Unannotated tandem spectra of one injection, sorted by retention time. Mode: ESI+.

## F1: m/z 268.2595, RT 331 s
268.261,1.00
167.110,0.29
238.257,0.23
147.040,0.22
251.253,0.20
164.052,0.16
204.025,0.16
221.188,0.15
250.246,0.14
251.205,0.13
191.088,0.10

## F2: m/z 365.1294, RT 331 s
356.942,1.00
304.034,0.97
237.299,0.85
269.205,0.85
320.048,0.78
336.191,0.76
294.944,0.75
251.158,0.73
257.190,0.73
281.109,0.73
317.138,0.71
254.176,0.70
349.242,0.70
107.088,0.68
251.022,0.66
216.024,0.63
309.160,0.63
226.957,0.61
357.710,0.61
349.215,0.58
237.008,0.53
363.172,0.53
299.195,0.39
147.946,0.31
255.791,0.24
358.380,0.24
351.018,0.19

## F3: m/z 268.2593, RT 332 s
268.262,1.00
257.864,0.21
149.831,0.21
251.231,0.18
252.260,0.18
137.131,0.18
251.199,0.16
214.919,0.16
225.017,0.15
127.146,0.15
213.117,0.15
250.254,0.15
105.066,0.12
177.004,0.11
239.253,0.09
205.002,0.08
120.988,0.08

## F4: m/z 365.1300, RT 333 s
365.134,1.00
246.071,0.15
323.199,0.13
307.148,0.11
253.999,0.11
149.889,0.10
305.135,0.10
349.093,0.10
354.131,0.09
318.206,0.09
320.749,0.08
363.242,0.08
363.352,0.08
349.398,0.07
363.210,0.07
233.163,0.07
249.146,0.05
233.193,0.03

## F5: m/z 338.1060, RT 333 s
293.074,1.00
335.223,0.98
336.217,0.85
178.990,0.71
184.075,0.71
300.870,0.71
321.313,0.69
266.033,0.67
217.166,0.54
336.355,0.31
262.764,0.25
213.192,0.12

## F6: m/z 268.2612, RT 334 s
268.259,1.00
179.998,0.34
250.225,0.30
133.033,0.28
207.136,0.24
192.834,0.19
151.069,0.11

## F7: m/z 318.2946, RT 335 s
300.288,1.00
282.275,0.55
283.282,0.43
301.286,0.35
106.038,0.20
278.284,0.19
301.313,0.18
236.243,0.17
265.248,0.17
300.198,0.16
304.142,0.15
286.821,0.15
223.218,0.14
254.256,0.14
257.190,0.13
263.869,0.13
208.151,0.13
251.054,0.13
261.141,0.12
264.270,0.12
205.122,0.11
278.035,0.11
285.175,0.10
220.189,0.10
314.157,0.06
316.330,0.05
302.371,0.04

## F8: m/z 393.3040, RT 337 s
393.308,1.00
268.262,0.24
290.243,0.19
321.677,0.13
135.132,0.13
352.041,0.11
346.854,0.11
197.120,0.11
329.098,0.11
336.308,0.10
275.138,0.09
291.244,0.09
251.152,0.09
372.177,0.08
391.169,0.07
391.300,0.07
249.156,0.07
364.024,0.07
391.222,0.07
335.298,0.06
212.208,0.06
254.004,0.01

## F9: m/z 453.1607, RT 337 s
152.002,1.00
348.194,0.98
378.942,0.91
394.322,0.89
96.082,0.87
430.105,0.87
443.952,0.78
135.118,0.71
422.020,0.69
385.245,0.67
393.279,0.65
394.038,0.65
412.232,0.65
337.093,0.64
438.121,0.62
437.297,0.60
223.096,0.58
339.143,0.58
436.336,0.58
450.337,0.58
413.283,0.56
451.520,0.49
450.303,0.44
444.850,0.31
320.960,0.27
451.212,0.24
326.388,0.18
187.867,0.13

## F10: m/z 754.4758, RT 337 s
437.191,1.00
438.200,0.53
399.274,0.16
745.116,0.15
439.214,0.13
424.202,0.13
337.101,0.13
578.687,0.13
436.099,0.12
253.187,0.12
337.235,0.12
439.182,0.12
123.084,0.10
312.230,0.10
435.206,0.10
605.991,0.10
622.874,0.10
158.966,0.10
277.209,0.10
441.293,0.10
393.299,0.10
468.988,0.10
711.148,0.10
226.953,0.09
436.523,0.09
723.451,0.09
752.467,0.09
183.120,0.09
399.115,0.09
435.247,0.08
570.837,0.08
155.107,0.08
439.389,0.08
441.845,0.08
444.313,0.08
675.125,0.08

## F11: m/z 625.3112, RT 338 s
622.345,1.00
625.318,1.00
610.837,0.42
473.243,0.41
485.015,0.38
200.180,0.34
337.104,0.34
365.982,0.34
622.848,0.34
623.395,0.34
410.233,0.34
623.360,0.34
315.853,0.33
366.146,0.32
435.276,0.31
568.452,0.31
207.102,0.30
344.852,0.30
226.950,0.30
424.124,0.29
559.401,0.29
350.910,0.28
419.232,0.28
329.849,0.27
207.988,0.25
399.202,0.24
622.024,0.24
239.152,0.23
193.108,0.23
345.273,0.23
461.283,0.23
128.957,0.20
501.142,0.20
623.256,0.20
623.003,0.18
623.490,0.10

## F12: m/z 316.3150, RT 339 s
316.319,1.00
282.280,0.63
149.057,0.44
110.087,0.39
301.279,0.35
207.996,0.33
314.316,0.31
269.273,0.29
270.277,0.29
300.286,0.29
284.285,0.27
120.092,0.24
157.012,0.24
150.058,0.21
275.888,0.21
274.934,0.20
276.053,0.18
313.311,0.18
271.276,0.17
273.190,0.07

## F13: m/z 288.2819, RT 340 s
270.282,1.00
226.254,0.42
228.900,0.36
271.284,0.30
193.194,0.28
230.007,0.28
255.202,0.28
247.084,0.19
220.954,0.17
268.268,0.13

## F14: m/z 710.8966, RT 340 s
707.922,1.00
708.437,0.67
667.971,0.48
449.142,0.47
586.773,0.45
100.008,0.43
707.872,0.41
365.134,0.40
649.104,0.40
707.374,0.40
503.345,0.40
624.350,0.39
678.346,0.39
191.111,0.37
700.920,0.37
227.872,0.36
591.222,0.36
366.154,0.35
707.273,0.35
708.930,0.35
145.024,0.34
644.354,0.34
707.501,0.34
681.377,0.33
177.052,0.33
285.038,0.33
434.230,0.33
546.447,0.31
708.364,0.31
708.677,0.31
218.921,0.30
345.170,0.30
644.887,0.30
672.769,0.30
709.376,0.30
176.986,0.29

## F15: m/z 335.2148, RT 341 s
133.092,1.00
317.202,1.00
255.730,0.96
160.826,0.89
245.138,0.86
259.135,0.82
163.146,0.75
293.739,0.73
127.032,0.68
319.880,0.52
280.323,0.43
191.827,0.36
225.179,0.36
248.246,0.34

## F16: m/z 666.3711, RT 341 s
263.126,1.00
647.827,1.00
664.383,0.98
391.068,0.94
299.195,0.92
510.335,0.92
366.931,0.91
175.095,0.89
257.162,0.83
640.190,0.83
663.378,0.83
513.894,0.81
619.431,0.81
655.398,0.81
265.738,0.79
477.266,0.77
281.063,0.75
634.336,0.72
613.343,0.70
634.296,0.70
251.095,0.68
514.318,0.68
643.679,0.68
138.061,0.64
583.254,0.64
599.005,0.64
517.093,0.62
550.255,0.62
553.340,0.62
600.365,0.62
663.901,0.62
664.551,0.62
319.169,0.60
365.164,0.58
480.362,0.58

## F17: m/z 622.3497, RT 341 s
622.355,1.00
199.168,0.59
620.370,0.37
611.865,0.33
331.250,0.28
599.004,0.28
111.043,0.28
495.477,0.28
211.950,0.27
337.101,0.27
577.629,0.27
619.872,0.27
256.164,0.26
278.888,0.24
565.311,0.24
569.283,0.24
259.093,0.24
280.953,0.24
585.703,0.24
587.245,0.24
620.705,0.24
473.092,0.23
385.194,0.22
365.126,0.21
122.962,0.20
330.957,0.20
612.363,0.20
614.882,0.20
461.937,0.20
335.218,0.19
338.110,0.19
611.373,0.19

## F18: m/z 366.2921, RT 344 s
275.201,1.00
276.206,0.95
321.113,0.93
267.155,0.91
364.161,0.89
353.196,0.86
293.282,0.80
257.075,0.77
221.064,0.70
328.214,0.57
305.793,0.55
323.160,0.52
329.105,0.50
345.728,0.50
190.020,0.48
331.942,0.41
361.397,0.34
359.666,0.32
362.086,0.32
160.044,0.14

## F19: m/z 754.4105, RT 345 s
752.469,1.00
751.400,0.76
615.816,0.55
738.324,0.53
733.357,0.52
636.861,0.48
429.025,0.47
655.382,0.47
437.192,0.46
135.054,0.45
675.374,0.43
735.439,0.42
751.926,0.42
338.103,0.41
710.443,0.40
337.119,0.39
199.164,0.38
499.050,0.38
716.434,0.38
331.247,0.37
644.150,0.37
508.386,0.35
648.816,0.35
750.908,0.34
713.544,0.33
257.749,0.32
575.407,0.32
393.331,0.31
641.304,0.31
752.158,0.30

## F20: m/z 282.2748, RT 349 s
282.277,1.00
265.268,0.47
123.161,0.34
252.287,0.34
266.271,0.33
176.962,0.32
263.071,0.30
240.113,0.27
122.967,0.23
171.068,0.22
265.184,0.22
264.268,0.20
179.841,0.19
139.837,0.18
135.047,0.18
265.226,0.16
194.954,0.12
231.192,0.11
149.131,0.09

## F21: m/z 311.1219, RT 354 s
311.125,1.00
142.939,0.36
282.165,0.27
270.025,0.26
293.211,0.26
210.016,0.25
309.122,0.24
245.126,0.23
223.131,0.22
106.950,0.22
107.973,0.21
141.101,0.21
249.002,0.21
252.187,0.20
147.083,0.18
273.184,0.18
137.090,0.16
160.949,0.16
309.168,0.15
292.318,0.03

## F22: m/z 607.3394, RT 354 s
517.469,1.00
534.568,0.93
277.079,0.86
355.128,0.86
253.149,0.77
506.982,0.77
435.214,0.74
154.100,0.67
343.139,0.63
135.058,0.60
605.349,0.60
197.111,0.58
591.304,0.53
199.173,0.51
297.919,0.49
386.054,0.47
604.287,0.44
311.122,0.42
241.138,0.40
381.232,0.21
381.165,0.19

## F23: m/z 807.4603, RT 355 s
807.464,1.00
261.176,0.51
804.111,0.51
636.352,0.50
194.121,0.45
805.423,0.45
804.439,0.41
805.478,0.41
692.262,0.37
493.344,0.35
445.244,0.34
777.115,0.34
705.358,0.31
212.806,0.30
633.479,0.30
651.804,0.29
662.309,0.29
301.215,0.28
485.247,0.28
790.214,0.28
203.134,0.27
462.275,0.27
787.453,0.26
667.256,0.26
767.259,0.26
780.804,0.25
804.478,0.25
151.074,0.24
591.332,0.24
599.243,0.24
733.523,0.23
758.946,0.20
226.956,0.19
307.176,0.19
451.089,0.19
803.530,0.18

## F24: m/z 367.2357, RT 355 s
365.134,1.00
349.280,0.21
327.147,0.14
269.966,0.12
311.120,0.12
365.210,0.12
365.250,0.12
311.144,0.11
365.181,0.11
361.128,0.11
209.120,0.10
81.078,0.10
147.066,0.09
180.183,0.09
163.070,0.09
365.057,0.08
255.186,0.08
197.231,0.07
200.084,0.07
237.805,0.07
299.150,0.06
360.395,0.04

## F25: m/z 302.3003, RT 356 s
284.294,1.00
285.298,0.19
266.282,0.18
240.263,0.16
191.083,0.16
282.278,0.16
275.739,0.15
92.953,0.15
267.285,0.13
283.296,0.13
249.810,0.12
238.816,0.12
107.069,0.12
173.149,0.11
241.274,0.11
109.103,0.11
285.108,0.10
254.284,0.10
268.285,0.10
300.121,0.09
151.137,0.09
137.092,0.08
249.832,0.07
185.167,0.07
254.306,0.07
287.246,0.06
250.216,0.06
284.708,0.05
284.121,0.04
243.052,0.04

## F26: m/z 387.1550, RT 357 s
305.117,1.00
385.290,0.58
223.131,0.41
348.138,0.40
129.872,0.40
341.145,0.38
252.235,0.37
346.128,0.37
227.127,0.36
371.254,0.34
127.115,0.34
126.098,0.32
191.105,0.30
366.138,0.30
136.921,0.29
323.122,0.29
342.143,0.29
359.104,0.29
138.934,0.29
385.182,0.28
85.919,0.27
154.929,0.27
382.141,0.23
372.253,0.22
155.078,0.18
343.157,0.18
364.145,0.18
344.135,0.17
362.908,0.14
366.169,0.13
364.312,0.12
201.184,0.10
359.153,0.08

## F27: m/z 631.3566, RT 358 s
619.347,1.00
368.133,0.93
267.125,0.90
246.883,0.78
629.418,0.78
105.073,0.76
486.313,0.73
291.096,0.71
215.141,0.69
482.327,0.69
595.337,0.69
227.061,0.68
443.189,0.68
220.934,0.66
397.125,0.63
483.053,0.63
574.347,0.63
140.981,0.58
411.121,0.58
613.693,0.58
618.332,0.58
109.070,0.56
343.124,0.53
119.089,0.51
316.203,0.51
362.931,0.49
483.333,0.49
573.293,0.49
494.892,0.47
362.052,0.46
503.247,0.46
593.270,0.46
611.348,0.42
585.972,0.41
227.986,0.37
628.749,0.37

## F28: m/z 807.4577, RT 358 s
807.467,1.00
344.135,0.10
270.192,0.10
602.258,0.10
337.126,0.09
733.868,0.09
375.232,0.09
310.092,0.08
787.392,0.08
294.886,0.08
227.196,0.08
343.139,0.08
548.244,0.08
128.953,0.07
682.410,0.07
246.265,0.07
692.173,0.07
466.315,0.07
216.911,0.07
243.117,0.07
295.139,0.07
296.862,0.07
650.930,0.07
755.392,0.07
327.969,0.06
635.344,0.06
468.919,0.06
423.137,0.06
738.485,0.06
693.357,0.05
694.238,0.05
779.798,0.05
713.900,0.05
350.999,0.05
805.429,0.05
311.127,0.05

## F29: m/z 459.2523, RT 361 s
459.254,1.00
457.286,0.20
442.159,0.16
442.355,0.15
456.745,0.15
245.138,0.15
329.210,0.15
456.227,0.13
374.126,0.13
309.167,0.12
393.220,0.12
345.206,0.12
373.114,0.12
391.206,0.12
456.773,0.12
114.917,0.11
410.907,0.11
214.028,0.10
311.120,0.10
396.154,0.10
304.138,0.10
355.132,0.10
393.153,0.10
417.180,0.10
200.163,0.10
391.245,0.10
421.164,0.10
210.065,0.09
251.145,0.09
152.014,0.08
448.783,0.08

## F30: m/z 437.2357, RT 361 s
437.240,1.00
435.273,0.34
393.864,0.22
361.238,0.21
434.752,0.19
268.268,0.19
327.194,0.18
391.146,0.18
419.301,0.17
427.257,0.17
199.171,0.16
368.152,0.16
357.138,0.16
332.900,0.15
434.998,0.15
296.193,0.14
175.042,0.13
182.117,0.13
201.206,0.13
428.752,0.12
247.860,0.12
252.921,0.12
355.115,0.12
414.153,0.10
181.175,0.03

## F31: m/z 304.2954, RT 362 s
304.300,1.00
212.237,0.11
213.242,0.05
286.147,0.04
91.052,0.03
157.939,0.03
270.100,0.03
148.174,0.03
263.155,0.03
164.851,0.02
301.948,0.02
239.832,0.02
179.116,0.02
156.950,0.02
191.849,0.02
210.244,0.02
109.014,0.02
283.139,0.02
92.056,0.02
267.171,0.02
247.121,0.02

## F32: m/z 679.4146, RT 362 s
679.425,1.00
365.137,0.38
337.103,0.31
228.226,0.28
338.128,0.26
436.731,0.22
630.822,0.22
611.201,0.22
315.185,0.21
638.021,0.21
654.123,0.20
677.385,0.20
536.756,0.19
371.260,0.19
441.694,0.19
637.694,0.19
668.434,0.18
425.334,0.17
488.066,0.17
577.763,0.17
640.033,0.17
669.901,0.17
152.086,0.17
645.301,0.17
532.045,0.16
228.202,0.16
551.287,0.16
338.103,0.15
330.884,0.15
472.910,0.14
523.412,0.14
677.345,0.14
496.306,0.14
676.807,0.14
402.119,0.13
289.186,0.13

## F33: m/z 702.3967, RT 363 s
702.406,1.00
699.411,0.54
700.883,0.45
117.021,0.36
619.535,0.33
602.327,0.28
226.956,0.27
311.155,0.27
365.115,0.27
400.241,0.27
700.424,0.27
337.093,0.24
372.738,0.24
657.692,0.24
698.361,0.24
699.913,0.24
330.171,0.23
199.173,0.23
549.648,0.23
233.053,0.22
565.306,0.22
227.202,0.22
387.733,0.22
511.316,0.22
691.426,0.22
700.029,0.21
430.270,0.20
155.966,0.20
425.162,0.20
609.219,0.19
441.954,0.18
568.343,0.18
699.449,0.18
474.166,0.17
574.271,0.17
635.399,0.17

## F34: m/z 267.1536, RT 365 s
267.158,1.00
175.111,0.16
169.994,0.16
167.113,0.16
109.101,0.15
167.844,0.13
229.042,0.13
128.950,0.12
221.147,0.12
251.152,0.12
265.142,0.12
180.816,0.11
251.215,0.11
250.153,0.11
123.119,0.10
242.246,0.06

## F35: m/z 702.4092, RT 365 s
702.410,1.00
699.919,0.29
700.417,0.28
566.893,0.28
636.383,0.22
699.959,0.22
110.911,0.18
592.587,0.17
365.156,0.17
267.184,0.16
253.137,0.16
648.784,0.16
661.244,0.16
217.069,0.15
365.122,0.15
546.302,0.15
698.834,0.15
148.058,0.14
312.188,0.14
699.410,0.14
228.202,0.14
264.960,0.14
391.206,0.14
637.397,0.14
698.409,0.14
699.476,0.14
700.840,0.13
403.257,0.13
700.371,0.13
632.803,0.13
679.860,0.12
699.345,0.12
700.893,0.12

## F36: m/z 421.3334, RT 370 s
318.275,1.00
186.128,0.94
419.269,0.71
397.237,0.70
379.024,0.66
327.782,0.64
109.097,0.63
369.039,0.63
296.293,0.61
253.292,0.60
197.095,0.59
148.024,0.56
412.789,0.53
342.096,0.50
357.217,0.47
382.932,0.46
170.147,0.44
354.248,0.44
335.170,0.43
375.271,0.40
145.817,0.39
375.220,0.39
419.309,0.36
363.333,0.26
297.304,0.21

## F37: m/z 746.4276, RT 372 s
746.434,1.00
744.417,0.11
226.959,0.07
744.472,0.07
743.953,0.07
211.091,0.07
217.099,0.07
430.250,0.06
360.845,0.06
742.879,0.06
744.741,0.06
680.899,0.06
713.884,0.06
741.280,0.06
333.195,0.06
603.309,0.06
741.648,0.06
131.066,0.05
253.146,0.05
280.893,0.05
529.972,0.05
743.430,0.05
294.948,0.05
369.161,0.05
227.196,0.05
294.217,0.05
527.857,0.05
726.576,0.05
95.084,0.05
648.597,0.05
725.787,0.05

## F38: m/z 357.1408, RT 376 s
355.153,1.00
315.188,0.42
332.202,0.36
182.071,0.28
342.796,0.23
333.314,0.21
220.928,0.21
332.297,0.21
197.050,0.20
355.241,0.20
355.271,0.20
177.203,0.20
260.945,0.20
203.153,0.18
314.179,0.18
322.792,0.18
340.834,0.17
148.055,0.17
182.197,0.17
223.084,0.16
340.221,0.15
330.949,0.14
141.030,0.13
316.171,0.12
342.214,0.12
210.764,0.12

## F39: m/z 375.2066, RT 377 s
254.221,1.00
335.162,0.47
357.156,0.47
337.181,0.43
373.202,0.43
333.165,0.42
248.161,0.40
253.220,0.40
359.183,0.40
350.206,0.35
263.158,0.33
283.028,0.29
355.094,0.22

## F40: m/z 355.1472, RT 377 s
353.284,1.00
353.344,0.92
313.184,0.86
279.943,0.78
353.308,0.74
99.938,0.60
288.171,0.59
189.077,0.55
314.175,0.55
142.935,0.54
191.094,0.54
320.258,0.54
331.286,0.54
337.320,0.54
253.067,0.53
256.756,0.53
149.111,0.51
288.915,0.51
291.186,0.49
295.218,0.47
247.237,0.46
341.732,0.46
254.967,0.45
309.175,0.45
346.064,0.45
353.181,0.45
353.222,0.45
206.098,0.44
331.186,0.44
353.255,0.44
331.040,0.42
201.178,0.41
336.260,0.41
340.236,0.41
351.705,0.41

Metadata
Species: Homo sapiens
MS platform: maXis
This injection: material: skin swab
Project: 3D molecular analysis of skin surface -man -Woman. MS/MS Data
